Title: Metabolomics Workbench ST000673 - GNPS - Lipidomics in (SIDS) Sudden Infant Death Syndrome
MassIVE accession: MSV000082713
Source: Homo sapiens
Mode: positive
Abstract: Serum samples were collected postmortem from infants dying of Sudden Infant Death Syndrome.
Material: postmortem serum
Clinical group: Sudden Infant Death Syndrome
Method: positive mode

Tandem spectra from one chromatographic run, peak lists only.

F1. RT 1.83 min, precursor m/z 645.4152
strong (>30%): 645.4148
medium (5-30%): 305.2119 365.1876 560.3036 585.4556 586.3171 609.4053 613.4382
weak (<5%): 133.0836 177.1098 303.2189 303.2279 304.2206 367.2477 459.2627 459.2833 460.2806 460.2889 545.3444 581.2196 585.3120 585.3796 585.4040 586.2870 610.4800 627.4407 628.4143 628.4907

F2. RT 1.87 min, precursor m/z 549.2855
strong (>30%): 549.2862
medium (5-30%): 59.0627 184.0734 532.2745
weak (<5%): 119.0853 120.0876 124.9970 133.0652 162.9575 185.0770 264.1326 398.2077 412.1816 435.1703 437.1920 445.3156 467.2230 489.3098 490.2492 493.2265 531.3563 531.3759 531.4546

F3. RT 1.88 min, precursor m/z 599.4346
strong (>30%): 319.1941 599.4319
weak (<5%): 59.0625 219.1761 470.2358 526.2905

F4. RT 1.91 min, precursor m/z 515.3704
strong (>30%): 515.3687
medium (5-30%): 237.1459 265.1774 458.1544 459.1581
weak (<5%): 100.1137 101.1073 119.0858 235.1286 247.1671 273.1816 291.1943 295.2292 301.2130 303.2240 321.2429 416.2196 429.2695 434.4123 441.1826 444.3837 456.2878 457.1636 462.4016 497.3486 498.3539 498.4125 513.7327

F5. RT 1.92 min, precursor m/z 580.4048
strong (>30%): 522.3560 580.4065
medium (5-30%): 184.0738 504.3398 545.4204 563.4244
weak (<5%): 59.0631 88.1142 104.1081 436.1702 484.1107 518.2527 527.4091 537.2621 562.4512 563.3001

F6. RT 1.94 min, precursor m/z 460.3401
strong (>30%): 283.1693 339.2322
medium (5-30%): 417.2389 460.3448
weak (<5%): 119.0858 176.9922 415.2120

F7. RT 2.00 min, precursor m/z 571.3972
strong (>30%): 371.2267 372.2310 512.2799 554.4388
medium (5-30%): 59.0656 89.0613 104.1070 133.0847 134.0889 177.1103 178.1157 284.1697 442.2777 455.1442 511.2030 511.2827 513.3638 540.3245 554.4149
weak (<5%): 90.0652 221.1355 272.2585 283.1727 327.2019 328.2003 385.2092

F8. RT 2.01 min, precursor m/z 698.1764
strong (>30%): 638.1568 698.1788
medium (5-30%): 521.1381 531.2790 594.1718 656.1704
weak (<5%): 532.3384 533.3478 548.3011

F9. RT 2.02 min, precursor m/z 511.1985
strong (>30%): 184.0733 493.3484 511.1979
medium (5-30%): 104.1083 105.1111 124.9999 185.0761 328.2925 455.1365
weak (<5%): 86.0978 258.1116 434.2769

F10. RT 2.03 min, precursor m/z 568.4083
strong (>30%): 510.3560
medium (5-30%): 184.0736 492.3477 568.4073
weak (<5%): 533.2294

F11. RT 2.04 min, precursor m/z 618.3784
strong (>30%): 618.3745
medium (5-30%): 88.1133 531.2722
weak (<5%): 88.0768 119.0853 263.1264 397.2022 411.1763 533.3429 558.1634 559.1642

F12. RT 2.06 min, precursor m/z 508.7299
strong (>30%): 88.1133 104.1105 166.0688 184.0721 321.0355 379.0936 397.0586 435.1611 453.1163 491.2227
medium (5-30%): 60.0875 86.1001 125.0025 159.0779 223.0519 223.0662 273.2140 283.1704 322.0261 335.1866 340.2274 378.0966 436.1656 453.1374 492.2165 492.2260 492.3428

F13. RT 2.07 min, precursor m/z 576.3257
strong (>30%): 576.3256
medium (5-30%): 88.1137 119.0861 531.2734
weak (<5%): 88.0762 133.0653 184.0727 235.1483 263.1266 307.1178 397.2010 411.1803 433.1538 516.3651

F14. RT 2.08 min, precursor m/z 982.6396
strong (>30%): 452.3730 532.3356
medium (5-30%): 982.6443
weak (<5%): 473.2646 533.3367 534.3456 617.1686 618.1875

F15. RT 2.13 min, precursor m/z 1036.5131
strong (>30%): 531.2732 548.2977 1036.5078
medium (5-30%): 397.2028 506.3601
weak (<5%): 119.0861 411.1806 547.2684

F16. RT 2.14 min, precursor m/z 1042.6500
strong (>30%): 510.3539 511.3571 512.3627 553.2577 554.2584 1042.6455
weak (<5%): 184.0733 493.3529 531.2801 532.3311 533.3460 548.3009 616.1746 617.1954

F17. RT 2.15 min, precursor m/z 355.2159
strong (>30%): 295.1948
medium (5-30%): 355.2173
weak (<5%): 313.2057

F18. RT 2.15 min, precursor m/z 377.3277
strong (>30%): 295.1951
medium (5-30%): 195.1213 336.2193
weak (<5%): 313.2021 317.1873 321.0230

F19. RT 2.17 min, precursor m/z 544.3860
strong (>30%): 485.2634 527.3575 544.3940
medium (5-30%): 104.1080 339.2912 441.2870
weak (<5%): 146.9799 184.0744 185.1183 257.1687 271.1895 440.1275 484.1224 511.2207

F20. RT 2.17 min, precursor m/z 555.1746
strong (>30%): 555.1740
medium (5-30%): 404.1640
weak (<5%): 421.1977 454.1880 484.0776 497.2807 519.3479

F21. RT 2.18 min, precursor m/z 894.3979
strong (>30%): 638.1585 894.3990
medium (5-30%): 521.1402 594.1692 656.1674

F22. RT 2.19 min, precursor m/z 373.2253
strong (>30%): 295.1940
medium (5-30%): 119.0859 246.2310 264.2425 313.1223 338.2743 338.3050 355.2215 356.1107 356.2867
weak (<5%): 67.0555 95.0866 206.0847 253.0324 263.2444 264.2279 292.3109 338.2829 356.3282

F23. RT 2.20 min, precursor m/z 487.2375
strong (>30%): 487.2383
medium (5-30%): 217.0994 235.1087 281.0721 444.2570
weak (<5%): 149.0361 151.0520 176.9886 197.0121 199.1740 317.2179 319.1288 341.2827 364.2757 426.2505 426.2604 427.2157 429.2515 430.0897 431.1617 431.1807 443.2412 443.3342 470.3646

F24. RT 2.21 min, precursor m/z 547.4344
strong (>30%): 488.2821 547.4315
medium (5-30%): 146.9814 342.3084 443.3218 487.3035 529.4183 530.2449
weak (<5%): 59.0645 113.0962 286.2842 291.2285 341.3051 364.2922 396.1783 417.1570 418.1594 433.3287 465.3164 529.4474 530.2633 530.3698 530.3804 545.6369 545.6765

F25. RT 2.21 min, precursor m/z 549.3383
strong (>30%): 532.2778 549.3306
medium (5-30%): 119.0857 120.0887 263.1273 398.2025
weak (<5%): 133.0645 134.0685 264.1320 397.2035 412.1812 489.3284 531.2786

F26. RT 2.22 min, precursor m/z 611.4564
strong (>30%): 295.1948 551.4307
medium (5-30%): 355.2165 524.3737 576.4739 594.4821
weak (<5%): 298.2438 313.2058 540.4462 558.4679 569.4409 575.4800

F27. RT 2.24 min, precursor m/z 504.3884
strong (>30%): 341.3026 469.3472 487.2400 504.3900
medium (5-30%): 100.1140 104.1065 120.9722 164.0034 213.1790 231.1261 235.1092 303.2389 313.2647 343.2502 383.2779 391.2806 431.1442 431.1544 445.2724 446.3336 461.2579 487.2194
weak (<5%): 88.1191 137.0908 265.2156 295.1981 446.3543 487.1986

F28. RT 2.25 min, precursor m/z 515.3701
strong (>30%): 515.3690
medium (5-30%): 247.1667 265.1770 273.1804 291.1922
weak (<5%): 100.1133 119.0834 243.1387 245.1442 293.2057 295.2209 411.1633 411.1884 416.2193 452.4236 462.4055 480.3957

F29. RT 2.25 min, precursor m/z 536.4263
strong (>30%): 184.0743 223.1689 347.2934 501.3936 519.4030 536.4326
medium (5-30%): 104.1083 161.1328 187.1435 205.1557 207.1431 279.2361 280.2363 281.0503 313.2942 329.2810 331.3035 383.2969 401.3112 405.3048 419.3161 441.1277 459.3852 465.3676 483.3862 518.3505 518.3691 519.3262

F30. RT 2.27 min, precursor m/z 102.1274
strong (>30%): 60.0479 102.1297
medium (5-30%): 58.0685 60.0841
weak (<5%): 72.0857 74.0985

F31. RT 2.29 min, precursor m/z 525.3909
strong (>30%): 184.0731
medium (5-30%): 185.0758 507.3635
weak (<5%): 124.9996

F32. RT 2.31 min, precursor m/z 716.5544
strong (>30%): 716.5491
medium (5-30%): 699.5226
weak (<5%): 89.0606 133.0859 177.1133 221.1358 285.2806 329.3123 503.3081 523.4144 617.1787 655.4820 672.4571 699.4556

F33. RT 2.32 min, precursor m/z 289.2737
strong (>30%): 107.0687 254.2193 272.1454 272.2243
medium (5-30%): 83.0849 85.1059 137.0941 247.1257
weak (<5%): 102.1244

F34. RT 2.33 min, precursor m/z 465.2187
strong (>30%): 220.1234 235.1486 331.1446
medium (5-30%): 119.0824 197.0726 223.1468 237.1642 281.1067 293.3027 311.3125 361.2003 391.2877 403.2209 405.2264 430.3346 447.3059 465.2222
weak (<5%): 131.0835 167.0596 225.0699 236.1486 237.1531 251.1447 292.3071 405.2016 429.3265 429.3645 448.1621

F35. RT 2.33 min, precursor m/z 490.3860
strong (>30%): 490.3804
medium (5-30%): 100.1111 318.3076 318.3289 371.2441 455.3352 472.3062 473.2215
weak (<5%): 83.0870 131.0881 155.0087 287.1842 336.3270 336.3468 361.1028 378.0919 431.3101 434.1640 449.3057 455.3064 473.2761 473.3648

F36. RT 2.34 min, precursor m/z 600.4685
strong (>30%): 600.4698
medium (5-30%): 184.0719 415.2537
weak (<5%): 89.0608 131.0768 133.0867 177.1121 179.1430 219.1764 221.1407 281.2408 281.2563 317.2655 321.2593 455.1330 519.4875 526.2878 540.1245 559.1485 559.1741 559.1869 559.3688 565.4741 582.3701 582.4229 582.4528 583.3344 583.4595

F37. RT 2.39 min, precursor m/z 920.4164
strong (>30%): 638.1565 920.4121
medium (5-30%): 594.1678 656.1663
weak (<5%): 521.1367

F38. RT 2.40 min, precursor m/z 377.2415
strong (>30%): 336.1849 377.2420
medium (5-30%): 334.1736
weak (<5%): 149.0208 256.9615 335.1225 354.2058

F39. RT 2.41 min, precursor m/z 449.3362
strong (>30%): 59.0624 449.3346
medium (5-30%): 329.2010 345.2200 348.2068 389.2288 391.3645 413.3424 431.3507 432.3560
weak (<5%): 121.0680 346.2921 346.3110 366.2048 403.3572 414.3008 431.3250 432.1813

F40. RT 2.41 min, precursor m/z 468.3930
strong (>30%): 283.1784 405.3724 415.3571 433.3655 451.3749 468.3940
medium (5-30%): 89.0608 133.0867 281.2430 307.2303 397.3498 450.3624
weak (<5%): 81.0715 97.1004 125.1379 135.0821 177.1126 239.1461 245.2254 263.2440 293.2520 307.2662 367.2485 369.3450 387.3475 391.3500 391.3710 433.4070

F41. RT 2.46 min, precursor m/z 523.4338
strong (>30%): 403.2111 505.4239 523.4356
medium (5-30%): 104.1099 184.0730 185.0752 279.2230 363.2964 380.1058 450.1275 463.2119 469.4137 487.4012 505.3418
weak (<5%): 59.0655 88.1124 89.1181 125.0037 185.0828 221.1895 363.3502 391.3873 403.3600 459.2148 469.3930 506.2452 506.3691

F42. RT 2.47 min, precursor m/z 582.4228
strong (>30%): 524.3708
medium (5-30%): 184.0733 506.3616 582.4232
weak (<5%): 526.1804

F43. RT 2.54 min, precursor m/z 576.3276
strong (>30%): 531.2745 576.3333
medium (5-30%): 119.0865 133.0669 263.1283 397.2011 411.1793 559.3914
weak (<5%): 184.0760 235.1471 307.1175

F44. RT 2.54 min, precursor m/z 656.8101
strong (>30%): 581.2417 583.2488 637.3051 639.3121 640.3140
medium (5-30%): 525.1816 527.1862 582.2493 584.2516 616.1780 638.3149 654.3311 656.8104
weak (<5%): 337.0252 393.0834 395.0924 471.1219 526.1884 528.1912 648.2971

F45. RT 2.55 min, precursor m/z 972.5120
strong (>30%): 637.3053
medium (5-30%): 581.2426 638.3108 654.3317
weak (<5%): 525.1791 655.3337

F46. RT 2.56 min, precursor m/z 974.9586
strong (>30%): 637.3034 659.2872 974.9575
medium (5-30%): 581.2426 638.3063 639.3137 654.3328 660.2969
weak (<5%): 583.2509 640.3159 655.3296 966.4431

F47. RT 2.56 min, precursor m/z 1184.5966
strong (>30%): 531.2743 1184.5988
medium (5-30%): 397.2000 548.3021
weak (<5%): 119.0864 411.1813 637.3080

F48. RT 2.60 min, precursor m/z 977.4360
strong (>30%): 659.2865 977.4356
medium (5-30%): 660.2902

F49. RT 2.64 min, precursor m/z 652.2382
strong (>30%): 635.2892
medium (5-30%): 616.1813
weak (<5%): 184.0722 349.2615 579.2373 637.3041

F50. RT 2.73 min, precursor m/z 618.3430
strong (>30%): 88.1134 531.2726
medium (5-30%): 88.0768 119.0851 397.2017 559.1675
weak (<5%): 263.1280 411.1801

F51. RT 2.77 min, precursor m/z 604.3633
strong (>30%): 604.3641
medium (5-30%): 74.0984 531.2746 546.3504
weak (<5%): 88.1133 104.1041 119.0851 133.0594 263.1332 307.1223 397.2004 397.2163 397.2890 411.1754 461.2263 464.3294 487.2780 519.3970 541.3989 563.2281 563.3980 568.4000 569.3973 587.3804
